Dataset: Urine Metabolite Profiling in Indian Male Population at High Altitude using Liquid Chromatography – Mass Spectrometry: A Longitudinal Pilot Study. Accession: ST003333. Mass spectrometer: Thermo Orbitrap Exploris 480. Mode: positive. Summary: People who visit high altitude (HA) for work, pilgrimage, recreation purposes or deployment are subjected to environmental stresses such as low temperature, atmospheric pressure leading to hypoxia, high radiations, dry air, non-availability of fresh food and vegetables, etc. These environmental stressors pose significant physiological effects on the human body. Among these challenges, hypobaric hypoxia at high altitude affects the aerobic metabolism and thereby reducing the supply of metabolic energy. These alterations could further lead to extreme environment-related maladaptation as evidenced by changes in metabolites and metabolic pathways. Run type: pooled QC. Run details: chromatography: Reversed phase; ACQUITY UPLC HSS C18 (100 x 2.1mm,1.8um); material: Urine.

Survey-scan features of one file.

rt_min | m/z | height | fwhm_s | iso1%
6.60 | 133.101 | 3.8e6 | 9 | -
6.60 | 438.197 | 3.8e6 | 5 | -
6.60 | 416.156 | 3.7e6 | 11 | -
6.60 | 445.207 | 3.3e6 | 8 | -
6.60 | 423.206 | 3.2e6 | 13 | -
6.60 | 378.212 | 3.0e6 | 17 | -
6.62 | 358.223 | 2.1e7 | 9 | 19
6.62 | 402.176 | 1.3e7 | 5 | -
6.62 | 487.164 | 1.2e7 | 4 | -
6.62 | 191.143 | 8.4e6 | 6 | -
6.62 | 365.120 | 7.8e6 | 4 | -
6.62 | 164.038 | 6.0e6 | 5 | -
6.62 | 430.207 | 3.2e6 | 4 | -
6.62 | 318.173 | 3.1e6 | 4 | -
6.62 | 295.154 | 2.7e6 | 18 | -
6.62 | 446.239 | 2.7e6 | 16 | -
6.62 | 198.113 | 2.5e6 | 5 | -
6.64 | 245.138 | 1.9e7 | 4 | -
6.64 | 191.107 | 1.6e7 | 5 | 13
6.64 | 209.117 | 1.5e7 | 5 | 15
6.64 | 292.118 | 9.2e6 | 4 | -
6.64 | 237.116 | 7.9e6 | 4 | -
6.64 | 431.203 | 6.1e6 | 4 | -
6.64 | 350.164 | 5.4e6 | 4 | -
6.64 | 548.271 | 5.4e6 | 4 | -
6.64 | 163.112 | 5.2e6 | 6 | -
6.64 | 332.207 | 4.6e6 | 5 | -
6.64 | 251.131 | 4.6e6 | 8 | -
6.64 | 479.249 | 4.4e6 | 4 | -
6.64 | 181.122 | 4.0e6 | 6 | -
6.64 | 233.121 | 3.1e6 | 8 | -
6.64 | 394.207 | 2.9e6 | 12 | -
6.64 | 503.224 | 2.8e6 | 11 | -
6.64 | 145.101 | 2.6e6 | 18 | -
6.64 | 401.273 | 2.5e6 | 8 | -
6.64 | 343.175 | 2.5e6 | 8 | -
6.64 | 299.185 | 2.5e6 | 25 | -
6.64 | 353.232 | 2.4e6 | 8 | -
6.65 | 427.197 | 2.1e7 | 7 | 21
6.65 | 306.174 | 1.7e7 | 4 | -
